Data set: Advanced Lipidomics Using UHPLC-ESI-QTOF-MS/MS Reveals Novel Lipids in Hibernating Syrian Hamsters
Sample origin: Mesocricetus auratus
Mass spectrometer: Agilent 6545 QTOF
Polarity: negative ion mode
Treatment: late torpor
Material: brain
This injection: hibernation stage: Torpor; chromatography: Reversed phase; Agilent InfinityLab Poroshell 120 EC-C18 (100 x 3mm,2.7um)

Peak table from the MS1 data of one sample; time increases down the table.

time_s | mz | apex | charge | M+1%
259 | 593.019 | 2.7e3 | - | -
259 | 477.288 | 2.6e3 | 1 | 40
259 | 422.313 | 2.3e3 | - | -
259 | 265.147 | 2.2e3 | - | -
259 | 722.598 | 2.1e3 | - | -
259 | 150.010 | 2.0e3 | - | -
259 | 429.013 | 1.7e3 | - | -
259 | 759.560 | 1.6e3 | 1 | 54
259 | 743.600 | 1.5e3 | 1 | 55
259 | 763.607 | 1.4e3 | 1 | 48
259 | 282.956 | 1.3e3 | - | -
259 | 551.012 | 1.3e3 | - | -
259 | 309.172 | 1.2e3 | - | -
259 | 345.014 | 1.2e3 | - | -
259 | 508.355 | 1.0e3 | - | -
259 | 457.225 | 1.0e3 | - | -
259 | 799.011 | 8.9e2 | - | -
259 | 306.995 | 8.8e2 | - | -
259 | 683.582 | 8.2e2 | 1 | 43
259 | 423.310 | 7.4e3 | - | -
259 | 347.010 | 3.2e3 | 1 | 14
259 | 305.022 | 2.8e3 | - | -
259 | 469.026 | 2.5e3 | 1 | 16
259 | 579.393 | 2.3e3 | 1 | 48
259 | 450.305 | 1.8e3 | - | -
259 | 431.338 | 1.5e3 | - | -
259 | 427.017 | 1.2e3 | - | -
259 | 715.608 | 1.2e3 | 1 | 66
259 | 528.964 | 1.0e3 | - | -
259 | 717.009 | 9.6e2 | - | -
259 | 492.971 | 9.2e2 | - | -
259 | 493.352 | 8.8e2 | - | -
259 | 471.002 | 8.7e2 | - | -
260 | 468.303 | 6.9e3 | 1 | 44
260 | 127.054 | 1.6e3 | - | -
260 | 487.266 | 1.3e3 | 1 | 39
260 | 102.932 | 1.1e3 | - | -
260 | 364.959 | 9.6e2 | - | -
260 | 379.314 | 2.0e3 | - | -
260 | 534.356 | 1.2e3 | - | -
260 | 452.304 | 1.0e3 | - | -
260 | 353.210 | 8.0e2 | - | -
261 | 460.329 | 3.8e3 | - | -
261 | 408.283 | 1.4e3 | - | -
261 | 182.970 | 1.6e3 | - | -
261 | 145.050 | 8.0e2 | - | -
262 | 655.587 | 9.7e2 | 1 | 56
263 | 401.337 | 2.9e3 | 1 | 28
263 | 445.255 | 8.9e2 | - | -
263 | 691.553 | 8.4e2 | 1 | 39
264 | 383.315 | 1.8e3 | - | -
266 | 188.960 | 8.5e2 | - | -
267 | 405.286 | 8.4e2 | - | -
268 | 146.966 | 2.3e3 | - | -
269 | 487.063 | 1.2e3 | 1 | 34
269 | 641.090 | 8.3e2 | - | -
269 | 172.830 | 1.4e3 | - | -
269 | 160.933 | 1.1e3 | - | -
269 | 643.085 | 8.9e2 | - | -
269 | 485.067 | 8.7e2 | - | -
270 | 168.835 | 1.3e3 | - | -
270 | 239.065 | 1.3e3 | - | -
272 | 468.281 | 3.5e3 | - | -
272 | 317.283 | 1.6e3 | - | -
272 | 519.288 | 8.6e2 | - | -
273 | 431.337 | 3.6e3 | 1 | 31
273 | 1062.019 | 1.1e3 | 2 | 86
274 | 398.334 | 1.3e3 | - | -
274 | 461.334 | 8.7e2 | - | -
274 | 369.336 | 9.8e2 | - | -
274 | 348.982 | 9.0e2 | - | -
275 | 606.378 | 1.1e3 | - | -
275 | 469.353 | 9.3e2 | 1 | 50
275 | 397.331 | 3.3e3 | - | -
275 | 543.383 | 2.9e3 | 1 | 50
278 | 143.991 | 1.9e3 | - | -
278 | 167.975 | 1.8e3 | - | -
279 | 439.320 | 1.1e3 | - | -
279 | 569.399 | 1.6e3 | 1 | 42
280 | 349.311 | 1.3e3 | - | -
280 | 169.983 | 1.0e3 | - | -
280 | 165.041 | 8.5e2 | - | -
280 | 239.061 | 2.7e3 | - | -
280 | 190.967 | 8.0e2 | - | -
281 | 388.998 | 8.8e2 | - | -
282 | 188.960 | 8.7e2 | - | -
282 | 387.326 | 2.1e3 | 1 | 30
282 | 915.598 | 1.4e3 | 1 | 64
282 | 200.892 | 9.4e2 | - | -
283 | 421.368 | 8.1e2 | - | -
284 | 170.832 | 1.6e3 | - | -
285 | 352.998 | 1.1e3 | - | -
285 | 414.358 | 2.5e3 | 1 | 24
287 | 361.311 | 8.2e2 | - | -
288 | 820.186 | 3.8e3 | - | -
288 | 821.186 | 3.2e3 | 1 | 81
288 | 870.203 | 2.0e3 | 1 | 70
288 | 868.206 | 1.2e3 | - | -
289 | 149.009 | 7.2e3 | 1 | 13
289 | 297.047 | 6.2e3 | 1 | 20
289 | 869.202 | 2.2e3 | - | -
289 | 825.195 | 1.1e3 | 1 | 63
289 | 373.044 | 1.1e3 | - | -
289 | 616.364 | 8.8e2 | 1 | 55
289 | 440.374 | 3.0e3 | 1 | 32
290 | 1240.571 | 8.1e2 | 1 | 70
291 | 1230.579 | 9.2e2 | - | -
291 | 427.342 | 3.7e3 | 1 | 30
291 | 147.004 | 2.2e3 | - | -
292 | 419.312 | 1.8e3 | 1 | 34
292 | 501.315 | 1.0e3 | - | -
292 | 412.351 | 8.9e2 | - | -
292 | 589.291 | 8.7e2 | - | -
292 | 435.294 | 8.1e2 | - | -
293 | 282.954 | 9.1e2 | - | -
294 | 116.972 | 1.5e3 | - | -
295 | 188.960 | 9.3e2 | - | -
295 | 916.472 | 1.5e3 | 2 | 77
295 | 551.013 | 1.0e3 | - | -
295 | 1105.037 | 8.2e2 | 2 | 120
296 | 865.502 | 3.0e3 | 1 | 67
296 | 383.352 | 2.6e3 | - | -
296 | 421.306 | 1.6e3 | - | -
296 | 555.259 | 9.1e2 | - | -
297 | 336.326 | 1.3e3 | - | -
297 | 384.356 | 8.2e2 | - | -
298 | 1084.032 | 4.3e3 | 2 | 109
298 | 1095.022 | 3.1e3 | 2 | 105
298 | 1177.021 | 8.8e2 | 2 | 103
298 | 1136.024 | 1.7e3 | 2 | 107
298 | 419.306 | 9.1e2 | - | -
299 | 471.368 | 1.9e3 | 1 | 49
299 | 522.276 | 9.6e2 | - | -
300 | 146.008 | 8.1e2 | - | -
301 | 1115.019 | 4.6e3 | 2 | 104
301 | 1126.010 | 1.5e3 | 2 | 103
301 | 519.283 | 1.0e3 | - | -
301 | 468.282 | 4.8e3 | - | -
301 | 411.347 | 2.4e3 | - | -
301 | 1156.019 | 1.7e3 | 2 | 114
301 | 1167.011 | 1.3e3 | 2 | 94
302 | 841.501 | 9.1e2 | 1 | 46
304 | 237.081 | 8.7e2 | - | -
304 | 431.335 | 9.3e2 | - | -
305 | 421.308 | 6.1e3 | 1 | 28
305 | 405.338 | 3.2e3 | 1 | 27
305 | 607.420 | 3.0e3 | 1 | 42
305 | 519.347 | 2.2e3 | - | -
305 | 641.572 | 1.1e3 | - | -
305 | 669.604 | 1.0e3 | 1 | 51
307 | 520.351 | 9.7e2 | - | -
308 | 142.020 | 1.3e3 | - | -
309 | 537.380 | 8.7e2 | - | -
312 | 471.279 | 1.5e3 | - | -
312 | 200.892 | 8.7e2 | - | -
312 | 865.502 | 1.6e3 | 1 | 71
312 | 180.975 | 1.5e3 | - | -
312 | 929.517 | 8.9e2 | 1 | 55
314 | 102.974 | 1.1e3 | - | -
315 | 454.392 | 8.5e2 | - | -
316 | 855.502 | 9.1e2 | - | -
316 | 791.486 | 1.6e3 | 1 | 37
316 | 1516.836 | 8.6e2 | - | -
317 | 878.496 | 3.5e3 | 1 | 58
317 | 154.947 | 1.2e3 | - | -
317 | 178.944 | 8.4e2 | - | -
318 | 551.011 | 1.2e3 | - | -
318 | 900.478 | 1.3e3 | 1 | 62
318 | 497.384 | 1.3e3 | 1 | 39
320 | 905.517 | 1.7e3 | 1 | 56
321 | 841.501 | 2.0e3 | 1 | 56
321 | 938.484 | 3.0e3 | 2 | 100
321 | 949.475 | 1.4e3 | 2 | 88
322 | 470.277 | 4.5e3 | - | -
322 | 517.297 | 1.1e3 | - | -
323 | 426.366 | 1.3e3 | - | -
323 | 172.997 | 1.1e3 | - | -
324 | 1040.482 | 1.6e3 | 2 | 94
324 | 928.470 | 7.3e3 | 2 | 93
324 | 767.486 | 4.1e3 | 1 | 41
324 | 999.482 | 3.1e3 | 2 | 81
324 | 1542.850 | 2.2e3 | 1 | 66
324 | 571.415 | 1.7e3 | 1 | 41
324 | 1051.474 | 1.6e3 | - | -
324 | 1062.465 | 1.2e3 | 1 | 56
324 | 634.410 | 9.2e2 | 1 | 50
324 | 657.431 | 9.0e2 | - | -
324 | 117.019 | 8.9e2 | - | -
325 | 1000.985 | 9.6e2 | - | -
325 | 800.936 | 8.8e2 | 2 | 97
325 | 941.003 | 5.2e3 | 1 | 21
326 | 226.026 | 1.2e3 | - | -
326 | 373.044 | 8.7e2 | - | -
326 | 867.186 | 6.5e3 | 1 | 73
326 | 149.009 | 5.4e3 | - | -
326 | 425.363 | 3.6e3 | - | -
327 | 297.047 | 6.6e3 | 1 | 28
327 | 854.497 | 1.1e3 | - | -
327 | 943.222 | 9.9e2 | 1 | 89
328 | 881.517 | 1.2e3 | 1 | 60
328 | 818.505 | 1.1e3 | - | -
328 | 597.430 | 2.3e3 | 1 | 42
328 | 660.425 | 1.3e3 | - | -
329 | 969.472 | 2.0e3 | - | -
329 | 521.274 | 2.6e3 | - | -
329 | 817.502 | 2.4e3 | - | -
329 | 939.464 | 9.9e2 | 1 | 66
330 | 958.481 | 5.9e3 | 2 | 95
330 | 1010.472 | 2.5e3 | 2 | 87
330 | 1000.485 | 1.7e3 | - | -
330 | 1021.464 | 1.3e3 | 2 | 88
330 | 112.985 | 6.6e3 | - | -
330 | 1051.973 | 1.4e3 | 2 | 67
330 | 743.486 | 1.2e3 | 1 | 41
330 | 1062.966 | 9.5e2 | 1 | 39
330 | 819.514 | 9.2e2 | - | -
331 | 969.973 | 2.1e3 | 2 | 78
331 | 376.285 | 1.7e3 | 1 | 29
331 | 981.462 | 8.7e2 | - | -
332 | 519.285 | 1.2e3 | - | -
333 | 459.368 | 1.6e3 | - | -
333 | 820.524 | 3.6e3 | 1 | 47
336 | 485.384 | 1.5e3 | 1 | 34
336 | 551.013 | 1.0e3 | - | -
336 | 806.986 | 8.5e2 | - | -
336 | 200.892 | 8.4e2 | - | -
338 | 793.501 | 3.7e3 | 1 | 48
338 | 734.913 | 2.5e3 | 2 | 71
339 | 775.914 | 1.0e3 | 2 | 81
340 | 735.917 | 9.0e2 | - | -
340 | 442.389 | 9.0e2 | 1 | 46
341 | 551.013 | 1.0e3 | - | -
342 | 188.959 | 9.0e2 | - | -
342 | 492.970 | 8.6e2 | - | -
342 | 167.975 | 1.4e3 | - | -
343 | 265.007 | 9.8e2 | - | -
343 | 769.501 | 1.1e3 | 1 | 57
344 | 468.406 | 2.3e3 | 1 | 35
344 | 886.532 | 8.1e2 | 1 | 72
344 | 1098.047 | 1.7e3 | 2 | 112
344 | 1109.038 | 1.2e3 | 1 | 86
346 | 1109.540 | 1.2e3 | - | -
346 | 445.368 | 1.3e3 | - | -
347 | 468.281 | 2.8e3 | - | -
347 | 439.378 | 2.8e3 | - | -
349 | 440.382 | 1.0e3 | - | -
349 | 1088.034 | 1.9e3 | 2 | 102
349 | 963.521 | 1.4e3 | 1 | 64
349 | 341.332 | 1.0e3 | - | -
349 | 411.383 | 9.6e2 | - | -
349 | 1129.034 | 9.5e2 | 2 | 131
350 | 1077.042 | 2.8e3 | 2 | 95
350 | 807.502 | 1.1e3 | 1 | 50
350 | 482.298 | 1.1e3 | - | -
350 | 1045.523 | 8.7e2 | 1 | 56
350 | 185.081 | 8.7e2 | - | -
351 | 329.046 | 1.0e3 | - | -
352 | 485.068 | 3.4e3 | 1 | 27
352 | 713.128 | 2.1e3 | 1 | 46
352 | 780.529 | 1.8e3 | 1 | 48
353 | 479.372 | 8.8e2 | - | -
354 | 473.385 | 2.2e3 | 1 | 26
354 | 733.548 | 2.0e3 | 1 | 42
354 | 228.938 | 2.1e3 | - | -
355 | 439.320 | 1.2e3 | - | -
356 | 907.533 | 2.7e3 | 1 | 60
356 | 169.983 | 1.1e3 | - | -
357 | 180.939 | 9.4e2 | - | -
358 | 170.832 | 1.6e3 | - | -
359 | 1021.523 | 3.9e3 | 1 | 51
359 | 965.514 | 9.5e2 | 1 | 62
360 | 1103.526 | 1.9e3 | 1 | 67
360 | 875.505 | 1.2e3 | - | -
360 | 1185.529 | 1.1e3 | 1 | 66
360 | 1043.506 | 8.5e2 | 1 | 47
361 | 869.531 | 9.7e2 | 1 | 70
362 | 566.478 | 2.4e3 | 1 | 38
362 | 792.528 | 1.1e3 | - | -
362 | 391.358 | 1.0e3 | 1 | 40
362 | 569.450 | 9.7e2 | 1 | 44
363 | 719.486 | 2.6e3 | 1 | 45
363 | 172.830 | 1.3e3 | - | -
363 | 551.012 | 1.2e3 | - | -
364 | 282.955 | 9.2e2 | - | -
365 | 807.545 | 8.1e2 | - | -
366 | 759.564 | 1.2e3 | 1 | 46
366 | 804.518 | 1.3e3 | 1 | 58
367 | 965.536 | 5.1e3 | 1 | 56
367 | 1047.539 | 2.8e3 | 1 | 57
367 | 1211.545 | 9.9e2 | - | -
367 | 882.528 | 4.5e3 | - | -
367 | 937.578 | 1.4e3 | 1 | 33
367 | 1129.540 | 1.3e3 | 1 | 81
367 | 449.338 | 8.1e2 | - | -
368 | 131.034 | 1.3e3 | - | -
368 | 910.482 | 1.1e3 | 1 | 55
368 | 519.287 | 1.1e3 | - | -
368 | 455.278 | 1.0e3 | - | -
368 | 806.497 | 7.2e3 | 1 | 50
368 | 127.054 | 2.9e3 | - | -
368 | 471.334 | 1.5e3 | - | -
368 | 394.317 | 1.1e3 | - | -
369 | 771.931 | 2.7e3 | 1 | 54
369 | 936.574 | 2.1e3 | - | -
369 | 115.920 | 1.6e3 | - | -
369 | 1648.850 | 9.3e2 | - | -
369 | 801.942 | 5.3e3 | 2 | 81
369 | 468.282 | 4.5e3 | - | -
369 | 499.400 | 2.7e3 | 1 | 32
369 | 1566.848 | 2.0e3 | 1 | 94
369 | 828.479 | 2.0e3 | 1 | 59
369 | 451.329 | 1.4e3 | - | -
369 | 158.974 | 1.3e3 | - | -
369 | 904.510 | 1.3e3 | - | -
370 | 101.933 | 2.5e3 | - | -
370 | 1626.869 | 1.8e3 | 1 | 94
370 | 121.029 | 1.4e3 | - | -
370 | 594.455 | 1.1e3 | 1 | 35
370 | 1649.852 | 8.7e2 | - | -
371 | 745.502 | 5.5e3 | 1 | 52
371 | 772.433 | 2.6e3 | 1 | 23
372 | 933.507 | 1.6e3 | 1 | 45
372 | 851.504 | 2.5e3 | 1 | 47
372 | 715.973 | 2.1e3 | - | -
374 | 854.494 | 2.9e3 | - | -
375 | 936.496 | 1.4e3 | - | -
375 | 859.533 | 1.1e3 | - | -
375 | 1017.240 | 1.6e3 | 1 | 83
375 | 862.558 | 1.1e3 | 1 | 71
375 | 101.060 | 9.6e2 | - | -
375 | 999.230 | 9.5e2 | 1 | 80
375 | 132.923 | 9.3e2 | - | -
376 | 943.203 | 7.1e3 | 1 | 62
376 | 149.009 | 6.7e3 | - | -
376 | 941.204 | 6.3e3 | 1 | 87
376 | 855.498 | 1.6e3 | - | -
376 | 150.009 | 1.1e3 | - | -
376 | 916.510 | 3.7e3 | 1 | 54
376 | 226.025 | 1.4e3 | - | -
376 | 937.500 | 8.6e2 | - | -
377 | 998.513 | 1.4e3 | 1 | 70
377 | 485.068 | 2.0e3 | - | -
377 | 952.499 | 1.4e3 | 2 | 87
377 | 780.516 | 8.0e2 | 1 | 50
378 | 487.064 | 9.9e2 | - | -
378 | 699.477 | 8.4e2 | - | -
378 | 1382.814 | 8.1e2 | - | -
379 | 713.129 | 1.4e3 | 1 | 53
379 | 641.090 | 8.2e2 | 1 | 56
380 | 986.544 | 1.1e3 | 1 | 56
380 | 959.522 | 1.1e3 | 1 | 51
380 | 782.496 | 5.0e3 | 1 | 42
380 | 904.542 | 3.6e3 | 1 | 47
380 | 877.520 | 1.6e3 | 1 | 70
380 | 804.479 | 1.5e3 | 1 | 53
381 | 912.574 | 3.7e3 | 1 | 53
381 | 994.577 | 1.0e3 | 1 | 51
381 | 942.486 | 1.8e3 | 2 | 84
382 | 149.978 | 2.4e3 | - | -
382 | 932.498 | 1.9e3 | - | -
383 | 983.993 | 1.2e3 | - | -
385 | 779.591 | 1.4e3 | 1 | 63
385 | 760.492 | 4.4e3 | 1 | 40
385 | 842.494 | 8.5e2 | 1 | 49
385 | 582.368 | 8.1e2 | - | -
386 | 120.923 | 8.4e2 | - | -
387 | 733.481 | 1.8e3 | 1 | 35
387 | 758.497 | 1.2e3 | - | -
388 | 771.517 | 4.9e3 | 1 | 46
388 | 931.494 | 2.8e3 | 2 | 102
388 | 777.508 | 9.3e2 | 1 | 70
389 | 454.397 | 1.0e3 | - | -
389 | 853.520 | 9.0e2 | - | -
389 | 972.496 | 1.1e3 | 2 | 101
390 | 379.357 | 2.2e3 | 1 | 30
390 | 892.510 | 1.9e3 | 1 | 58
390 | 773.530 | 1.6e3 | 1 | 48
390 | 838.560 | 1.3e3 | 1 | 57
390 | 974.511 | 1.1e3 | 1 | 48
390 | 441.032 | 8.1e2 | - | -
390 | 808.513 | 4.6e3 | - | -
390 | 830.494 | 1.5e3 | 1 | 54
392 | 767.497 | 9.6e2 | 1 | 51
392 | 912.497 | 9.3e2 | - | -
392 | 659.465 | 1.1e3 | 1 | 45
392 | 599.445 | 8.2e2 | - | -
393 | 871.533 | 2.4e3 | 1 | 46
393 | 170.832 | 1.6e3 | - | -
393 | 759.499 | 9.5e2 | - | -
394 | 914.545 | 9.9e2 | 1 | 39
395 | 888.553 | 6.8e3 | 1 | 53
395 | 848.555 | 3.7e3 | 1 | 54
395 | 468.281 | 2.3e3 | - | -
395 | 1052.558 | 1.1e3 | 1 | 51
395 | 971.557 | 1.1e3 | 1 | 61
395 | 992.534 | 1.0e3 | 1 | 50
395 | 867.538 | 9.4e2 | 1 | 46
395 | 788.526 | 1.0e3 | 1 | 49
396 | 970.554 | 2.2e3 | - | -
396 | 625.461 | 1.7e3 | 1 | 49
